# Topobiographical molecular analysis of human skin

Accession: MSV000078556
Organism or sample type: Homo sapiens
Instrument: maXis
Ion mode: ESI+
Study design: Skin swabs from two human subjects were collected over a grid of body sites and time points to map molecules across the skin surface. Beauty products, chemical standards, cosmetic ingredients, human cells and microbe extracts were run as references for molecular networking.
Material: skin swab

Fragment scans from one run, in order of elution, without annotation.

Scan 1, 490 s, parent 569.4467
[157.1210,0.77]
[173.1557,0.21]
[194.0886,0.20]
[214.1270,0.18]
[215.1624,0.25]
[233.1751,0.22]
[270.2244,0.42]
[271.2058,0.19]
[290.7204,0.27]
[291.2128,0.27]
[293.2072,0.36]
[309.2309,0.24]
[319.7434,0.22]
[322.7231,0.26]
[331.2240,0.17]
[371.2488,0.29]
[416.3248,0.18]
[429.2753,0.18]
[457.8109,0.17]
[465.3756,0.22]
[493.3995,0.39]
[560.9126,0.86]
[561.4218,1.00]
[561.7358,0.18]
[561.9162,0.49]
[562.4131,0.19]
[563.3963,0.58]
[563.8936,0.63]

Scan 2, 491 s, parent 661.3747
[115.0749,0.80]
[117.0902,1.00]
[166.1261,0.47]
[173.1526,0.98]
[175.1285,0.67]
[188.0974,0.47]
[203.1607,0.49]
[214.1561,0.80]
[232.1261,0.45]
[233.1769,0.98]
[239.0867,0.49]
[255.2346,0.55]
[272.1923,0.45]
[272.6975,0.75]
[273.1854,0.45]
[298.7440,0.47]
[310.3331,0.47]
[313.1976,0.67]
[327.0750,0.58]
[327.7643,0.47]
[338.2344,0.47]
[347.2838,0.45]
[444.8661,0.45]
[463.3481,0.45]
[541.4052,0.95]
[659.4763,0.84]
[659.6115,0.73]
[659.6953,0.53]

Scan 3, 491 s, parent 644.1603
[115.1086,0.16]
[117.0925,0.33]
[173.1526,0.29]
[175.1307,0.13]
[215.1057,0.12]
[231.1951,0.11]
[233.1742,0.26]
[251.1873,0.11]
[299.2337,0.14]
[328.2662,0.13]
[349.2703,0.10]
[621.4218,0.12]
[636.8132,0.61]
[637.1415,0.27]
[637.4817,0.16]
[637.8184,0.16]
[638.1590,0.13]
[638.4677,0.21]
[638.8002,0.35]
[639.1246,0.12]
[639.4651,0.19]
[640.4496,0.19]
[640.6115,0.13]
[642.4882,1.00]

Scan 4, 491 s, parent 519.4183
[115.1111,0.20]
[173.1519,0.42]
[175.1322,0.21]
[177.0919,0.08]
[185.1399,0.08]
[226.1136,0.08]
[231.1959,0.27]
[233.1722,0.14]
[241.1994,0.16]
[243.1741,0.16]
[270.2181,0.09]
[272.1964,0.14]
[289.2374,0.09]
[301.2148,0.09]
[301.2457,0.09]
[327.7613,0.13]
[330.2348,0.12]
[357.2859,0.08]
[389.4286,0.10]
[510.8911,1.00]
[511.3947,0.79]
[511.8978,0.28]
[512.3945,0.13]
[513.3655,0.60]
[513.8682,0.28]
[514.8770,0.08]
[517.3825,0.08]
[517.4566,0.13]

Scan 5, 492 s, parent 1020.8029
[115.0771,0.42]
[115.1110,0.37]
[173.1510,0.69]
[231.1952,0.46]
[232.1989,0.49]
[233.1694,0.32]
[289.2374,0.22]
[324.1106,0.34]
[337.1079,0.39]
[365.2846,0.25]
[375.2360,0.34]
[389.2913,0.32]
[401.2358,0.37]
[407.3039,0.32]
[560.1447,0.41]
[579.4067,0.34]
[596.6028,0.32]
[676.6420,0.29]
[914.6364,0.41]
[1003.7278,0.41]
[1003.7739,0.24]
[1003.8546,0.32]
[1004.7361,0.22]
[1017.5703,0.32]
[1017.6937,0.24]
[1018.2287,1.00]
[1018.7451,0.29]
[1019.2453,0.22]

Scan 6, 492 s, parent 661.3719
[117.0899,0.54]
[135.0445,0.38]
[142.9420,0.38]
[173.1570,0.51]
[174.1440,0.37]
[175.1301,0.62]
[195.0594,0.38]
[232.1849,0.72]
[233.1740,1.00]
[239.0863,0.68]
[243.1741,0.72]
[272.1974,0.66]
[280.2644,0.56]
[295.6986,0.38]
[301.2216,0.78]
[309.1241,0.41]
[323.2450,0.46]
[327.0718,0.51]
[490.3816,0.41]
[493.3446,0.40]
[541.4041,0.77]
[542.4084,0.72]
[582.4868,0.43]
[583.4943,0.41]
[614.0010,0.46]
[653.9482,0.40]
[659.4731,0.90]
[659.6092,0.65]

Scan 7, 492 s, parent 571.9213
[157.1224,0.50]
[175.1366,0.13]
[177.1107,0.13]
[231.1942,0.14]
[243.1806,0.13]
[269.2403,0.14]
[269.7150,0.14]
[272.1989,0.13]
[283.2536,0.13]
[284.2628,0.12]
[290.7229,0.13]
[291.2166,0.18]
[293.1878,0.13]
[367.2606,0.20]
[371.2376,0.13]
[529.3914,0.13]
[539.5029,0.19]
[560.9109,1.00]
[561.4122,0.49]
[561.9227,0.27]
[563.3916,0.22]
[563.4528,0.13]
[563.9116,0.14]
[564.3970,0.23]
[564.9072,0.13]
[569.4322,0.89]
[569.6235,0.13]
[569.9308,0.67]

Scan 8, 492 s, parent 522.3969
[115.1121,0.31]
[117.0914,0.26]
[173.1535,0.42]
[231.1954,0.21]
[233.1734,0.35]
[243.1746,0.13]
[269.7147,0.21]
[271.7333,0.15]
[272.1939,0.29]
[272.7001,0.24]
[298.7375,0.18]
[301.2203,0.16]
[327.7613,0.17]
[331.2059,0.16]
[387.2620,0.18]
[423.8268,0.14]
[455.3346,0.14]
[463.3638,0.14]
[510.8898,0.51]
[511.3932,0.78]
[511.8910,0.44]
[512.3910,0.36]
[513.3667,0.78]
[513.8682,0.49]
[514.3685,0.26]
[519.4042,1.00]
[519.9034,0.87]
[520.4105,0.22]

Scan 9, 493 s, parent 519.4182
[115.1116,0.20]
[117.0897,0.10]
[173.1528,0.36]
[174.1549,0.05]
[175.1318,0.08]
[177.0891,0.05]
[214.1558,0.05]
[231.1948,0.19]
[232.1956,0.05]
[233.1745,0.08]
[243.1778,0.09]
[269.7178,0.22]
[272.1968,0.14]
[289.2332,0.13]
[298.7393,0.12]
[299.2420,0.09]
[301.2133,0.06]
[327.7619,0.07]
[347.2770,0.05]
[359.2597,0.06]
[429.2809,0.05]
[481.8724,0.05]
[510.8922,1.00]
[511.3940,0.57]
[511.8918,0.27]
[512.4001,0.12]
[513.3688,0.42]
[513.8694,0.16]

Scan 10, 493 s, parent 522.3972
[115.1113,0.29]
[116.1143,0.12]
[117.0915,0.17]
[173.1531,0.63]
[174.1549,0.12]
[185.1346,0.14]
[214.1552,0.19]
[231.1928,0.27]
[233.1737,0.32]
[243.1754,0.22]
[269.7177,0.37]
[270.2167,0.12]
[272.1970,0.15]
[289.2361,0.12]
[298.7368,0.22]
[299.2437,0.12]
[301.2191,0.16]
[405.3232,0.11]
[510.8915,1.00]
[511.3927,0.98]
[511.8943,0.38]
[512.3977,0.15]
[513.3695,0.98]
[513.8699,0.40]
[514.3696,0.18]
[519.4048,0.70]
[519.9070,0.69]
[520.4072,0.27]

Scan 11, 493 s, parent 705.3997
[107.0064,0.10]
[113.0600,0.11]
[117.0928,0.10]
[133.1085,0.11]
[142.9369,0.14]
[149.1315,0.10]
[173.1589,0.10]
[177.1081,0.16]
[186.1314,0.10]
[195.0594,0.21]
[199.1148,0.11]
[233.1755,0.10]
[239.0830,0.25]
[243.1156,0.11]
[265.0953,0.13]
[268.1599,0.11]
[291.2100,0.11]
[305.0293,0.10]
[439.1954,0.12]
[535.8243,0.10]
[541.4088,0.12]
[567.4052,0.11]
[585.4348,1.00]
[586.4367,0.45]
[587.4489,0.16]
[625.4246,0.15]
[696.8435,0.11]
[702.6268,0.18]

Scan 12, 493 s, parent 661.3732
[101.0974,0.23]
[117.0894,0.36]
[137.1040,0.22]
[142.9348,0.32]
[149.0077,0.24]
[173.1521,0.55]
[185.1319,0.23]
[214.1570,0.24]
[221.1368,0.23]
[233.1681,0.31]
[250.2002,0.31]
[265.1000,0.29]
[269.7184,0.35]
[285.8607,0.25]
[289.2424,0.29]
[301.2238,0.40]
[322.8985,0.24]
[337.1059,0.23]
[343.2516,0.23]
[371.2264,0.23]
[383.1441,0.24]
[492.3650,0.25]
[541.4101,1.00]
[542.4074,0.53]
[543.4031,0.30]
[581.4606,0.24]
[583.5080,0.23]
[644.6221,0.29]

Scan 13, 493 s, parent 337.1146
[133.0994,1.00]
[231.0160,1.00]

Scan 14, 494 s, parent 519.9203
[115.1107,0.23]
[117.0904,0.10]
[173.1533,0.39]
[174.1559,0.09]
[175.1335,0.08]
[214.1534,0.13]
[231.1949,0.12]
[233.1737,0.11]
[243.1748,0.12]
[269.7168,0.20]
[270.2203,0.05]
[272.1965,0.06]
[289.2372,0.07]
[298.7398,0.12]
[299.2458,0.05]
[301.2186,0.07]
[301.7157,0.05]
[327.7604,0.08]
[330.2346,0.04]
[356.7780,0.05]
[371.2393,0.04]
[405.3176,0.07]
[510.8923,1.00]
[511.3927,0.83]
[511.8930,0.16]
[513.3688,0.50]
[513.8714,0.30]
[514.3729,0.13]

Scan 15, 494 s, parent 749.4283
[115.1107,0.42]
[117.0905,0.29]
[173.1537,1.00]
[174.1551,0.14]
[175.1316,0.18]
[184.0742,0.15]
[214.1555,0.33]
[231.1955,0.50]
[233.1768,0.31]
[241.2004,0.21]
[243.1757,0.10]
[269.7191,0.67]
[270.2186,0.21]
[272.1940,0.12]
[289.2366,0.35]
[291.2104,0.11]
[298.7396,0.39]
[299.2386,0.12]
[299.7412,0.11]
[301.2185,0.28]
[327.7605,0.21]
[330.2347,0.17]
[356.7816,0.16]
[365.2910,0.19]
[405.3207,0.25]
[629.4588,0.30]
[743.0558,0.35]
[743.5597,0.25]

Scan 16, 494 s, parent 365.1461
[105.0350,0.72]
[131.1068,0.69]
[133.0971,0.78]
[152.0960,0.66]
[157.1240,0.66]
[195.1261,1.00]
[247.0466,0.59]
[363.1919,0.56]

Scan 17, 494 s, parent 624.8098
[115.1122,0.23]
[117.0903,0.27]
[118.0975,0.16]
[173.1525,0.43]
[175.1306,0.30]
[203.1638,0.15]
[232.1841,0.25]
[233.1746,0.22]
[291.2179,0.14]
[298.7379,0.15]
[301.7222,0.16]
[355.0720,0.17]
[356.7751,0.15]
[359.9489,0.15]
[394.8065,0.15]
[617.4677,0.87]
[617.7995,0.51]
[618.1362,0.30]
[618.4713,0.27]
[618.7952,0.15]
[619.1212,0.45]
[619.4512,0.19]
[619.7854,0.30]
[620.1250,0.18]
[620.7825,0.19]
[621.2100,0.15]
[621.4154,0.17]
[623.1420,1.00]

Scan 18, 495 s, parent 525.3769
[115.1113,0.13]
[117.0898,0.04]
[173.1521,0.29]
[174.1539,0.05]
[214.1538,0.13]
[231.1948,0.06]
[233.1725,0.05]
[243.1746,0.13]
[272.1966,0.08]
[272.6993,0.10]
[273.2011,0.04]
[289.2380,0.05]
[301.2139,0.05]
[301.7205,0.04]
[312.2248,0.04]
[330.7419,0.05]
[331.2117,0.03]
[429.2786,0.06]
[513.3702,0.24]
[513.8699,0.71]
[514.3716,0.36]
[514.8732,0.11]
[521.8818,0.43]
[522.3834,1.00]
[522.8871,0.59]
[523.3860,0.18]

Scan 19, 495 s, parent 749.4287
[115.1121,0.34]
[117.0904,0.13]
[157.1197,0.13]
[173.1528,1.00]
[175.1309,0.27]
[212.1779,0.12]
[214.1537,0.51]
[231.1937,0.76]
[233.1730,0.32]
[243.1754,0.36]
[269.7175,0.32]
[270.2198,0.22]
[289.2362,0.27]
[290.2398,0.17]
[291.2150,0.13]
[298.7405,0.40]
[299.2446,0.13]
[301.2172,0.15]
[327.7596,0.23]
[330.2362,0.15]
[348.2813,0.14]
[357.2832,0.12]
[366.2823,0.11]
[405.3197,0.12]
[629.4546,0.37]
[630.4667,0.14]
[743.0632,0.33]
[743.5629,0.25]

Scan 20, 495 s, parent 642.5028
[101.0960,0.30]
[115.1102,0.64]
[117.0907,0.71]
[173.1534,0.64]
[175.1312,0.38]
[186.1260,0.29]
[233.1761,0.42]
[272.1905,0.24]
[327.7626,0.23]
[330.2409,0.23]
[342.2505,0.26]
[369.2715,0.21]
[405.3230,0.30]
[425.6545,0.21]
[443.8477,0.26]
[559.4150,0.21]
[602.9963,0.21]
[636.8103,0.81]
[637.1506,1.00]
[637.4868,0.63]
[637.8201,0.35]
[638.1521,0.30]
[638.4666,0.28]
[638.8044,0.54]
[639.1312,0.29]
[639.4720,0.30]
[640.5129,0.26]
[640.6190,0.76]

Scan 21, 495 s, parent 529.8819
[115.1090,0.15]
[163.0808,0.18]
[173.1521,0.22]
[174.1434,0.17]
[175.1267,0.16]
[231.1938,0.57]
[249.0631,0.27]
[251.1610,0.27]
[261.2220,0.15]
[269.2493,0.27]
[280.1815,0.15]
[280.6942,0.17]
[289.2317,0.19]
[309.1976,0.31]
[311.1010,0.16]
[327.7611,0.20]
[338.2292,0.15]
[347.1870,0.18]
[368.7368,0.17]
[385.2226,0.20]
[441.3047,0.16]
[443.2866,0.18]
[521.3592,1.00]
[521.8593,0.82]
[524.9005,0.40]
[525.4218,0.18]
[526.3723,0.26]
[527.3882,0.28]

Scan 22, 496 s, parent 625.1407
[115.0763,0.20]
[115.1102,0.37]
[117.0914,0.45]
[173.1522,0.64]
[175.1309,0.28]
[176.1384,0.15]
[203.1610,0.17]
[231.1922,0.22]
[233.1745,0.32]
[243.1745,0.35]
[269.7188,0.22]
[298.7337,0.18]
[327.7622,0.18]
[349.2509,0.19]
[356.7824,0.28]
[368.2635,0.15]
[389.2522,0.17]
[617.4716,0.47]
[617.8031,0.45]
[618.1335,0.75]
[618.4645,0.16]
[618.8014,0.16]
[619.1154,0.20]
[619.4579,0.45]
[619.7947,0.33]
[620.1344,0.19]
[623.1439,0.77]
[623.4782,1.00]

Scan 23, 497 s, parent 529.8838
[115.1127,0.24]
[117.0947,0.57]
[173.1516,0.71]
[175.1359,0.28]
[191.0238,0.28]
[193.0184,0.28]
[211.0228,0.25]
[231.1990,0.87]
[233.1725,0.30]
[249.0432,0.24]
[251.0532,0.25]
[251.1602,0.44]
[274.2620,0.42]
[280.1839,0.45]
[301.2183,0.30]
[365.1265,0.27]
[405.3112,0.24]
[406.2456,0.24]
[423.1929,0.26]
[486.8529,0.24]
[521.3572,1.00]
[521.8605,0.53]
[522.3559,0.38]
[522.8544,0.59]
[524.8181,0.24]
[524.9092,0.40]
[526.3664,0.24]
[526.8682,0.32]

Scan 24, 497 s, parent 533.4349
[115.1070,0.14]
[155.0723,0.16]
[173.1525,0.25]
[174.0732,0.15]
[176.1384,0.17]
[231.1891,0.19]
[251.1603,0.15]
[272.1939,0.25]
[305.0917,0.14]
[320.1144,0.15]
[367.1338,0.22]
[399.8116,0.15]
[510.8881,0.26]
[511.3930,0.17]
[513.8492,0.15]
[521.8611,0.15]
[522.3543,0.55]
[522.8614,0.23]
[523.8425,0.15]
[524.8226,0.16]
[524.9036,0.51]
[525.4081,0.31]
[529.8713,0.48]
[530.3395,1.00]
[530.8425,0.84]
[530.8718,0.45]
[531.3426,0.65]
[531.8411,0.64]

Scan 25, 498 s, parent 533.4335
[173.1534,0.27]
[174.1388,0.18]
[191.0191,0.16]
[195.1400,0.18]
[204.1597,0.20]
[231.1894,0.37]
[233.1761,0.17]
[233.2242,0.17]
[253.0544,0.20]
[338.7213,0.18]
[341.1810,0.17]
[347.1393,0.18]
[367.7487,0.18]
[477.9016,0.17]
[519.4302,0.18]
[521.8684,0.32]
[522.8590,0.34]
[524.5539,0.20]
[524.9051,0.59]
[525.4122,0.28]
[529.8264,0.20]
[529.8625,0.17]
[530.3684,0.78]
[530.7695,0.21]
[530.8445,1.00]
[531.2734,0.17]
[531.3397,0.47]
[531.8336,0.55]

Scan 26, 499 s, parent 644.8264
[115.1119,0.23]
[117.0909,0.30]
[173.1540,0.25]
[175.1306,0.15]
[231.1933,0.15]
[233.1763,0.23]
[283.2609,0.11]
[289.2354,0.10]
[298.7398,0.27]
[327.7664,0.12]
[369.2564,0.11]
[407.3046,0.12]
[446.3138,0.10]
[621.4114,0.11]
[636.8163,0.45]
[637.1498,0.39]
[637.4861,0.32]
[637.8163,0.11]
[638.4637,0.20]
[638.5298,0.09]
[638.7949,0.31]
[639.1385,0.25]
[639.4725,0.11]
[639.7828,0.11]
[642.4903,0.84]
[642.8255,1.00]
[643.1597,0.75]

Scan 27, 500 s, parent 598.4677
[115.0762,0.23]
[157.1200,0.68]
[175.1381,0.24]
[225.2177,0.23]
[273.2102,0.40]
[280.3046,0.23]
[281.2440,0.21]
[291.2201,0.51]
[294.3089,0.21]
[310.3072,0.35]
[312.3295,0.31]
[328.3210,0.37]
[348.7804,0.22]
[378.2848,0.31]
[403.3055,0.28]
[435.8419,0.22]
[437.8074,0.22]
[485.8224,0.22]
[517.3342,0.21]
[540.3300,0.32]
[560.8226,0.27]
[579.1055,0.24]
[589.9382,1.00]
[590.4395,0.76]
[591.4306,0.26]
[596.4510,0.21]
[596.5019,0.39]
[596.5936,0.96]

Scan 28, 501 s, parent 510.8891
[115.1101,0.32]
[116.1145,0.13]
[117.0894,0.37]
[159.1357,0.14]
[173.1523,0.96]
[174.1573,0.13]
[175.1351,0.27]
[185.1325,0.20]
[214.1525,0.41]
[231.1951,0.35]
[233.1734,0.25]
[243.1708,0.26]
[249.2011,0.18]
[251.1858,0.13]
[269.7198,0.30]
[270.2164,0.13]
[289.2364,0.12]
[298.7399,0.16]
[301.7163,0.13]
[327.7597,0.18]
[330.2337,0.14]
[347.2821,0.18]
[357.2805,0.12]
[405.3204,0.12]
[425.3079,0.12]
[482.3628,0.17]
[508.3627,0.17]
[510.8907,1.00]

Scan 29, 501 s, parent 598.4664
[115.0755,0.18]
[117.0915,0.17]
[157.1207,0.37]
[158.1275,0.23]
[173.1250,0.16]
[173.1500,0.21]
[174.1556,0.16]
[175.1277,0.21]
[215.1648,0.16]
[233.1773,0.19]
[269.7167,0.19]
[285.8642,0.19]
[290.7253,0.16]
[298.3051,0.16]
[309.2728,0.18]
[310.3041,0.19]
[322.7344,0.24]
[328.3200,0.20]
[329.3129,0.18]
[589.9381,1.00]
[590.0946,0.18]
[590.4407,0.56]
[590.9495,0.32]
[592.4248,0.46]
[592.9197,0.21]
[596.4301,0.38]
[596.5111,0.28]
[596.5966,0.84]

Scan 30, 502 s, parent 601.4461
[99.0801,0.13]
[117.0915,0.23]
[145.1189,0.12]
[157.1222,0.74]
[158.1225,0.15]
[181.1527,0.12]
[206.1389,0.28]
[231.1974,0.16]
[261.7060,0.20]
[262.2095,0.18]
[270.7153,0.24]
[291.2146,0.14]
[293.2070,0.13]
[330.7375,0.13]
[406.8069,0.16]
[407.3060,0.16]
[513.3403,0.12]
[582.3782,0.16]
[589.9379,0.33]
[590.4406,0.44]
[590.9453,0.27]
[592.4249,0.32]
[592.9356,0.22]
[598.1215,0.16]
[598.4542,0.87]
[598.6022,0.14]
[598.9551,1.00]
[599.4576,0.63]
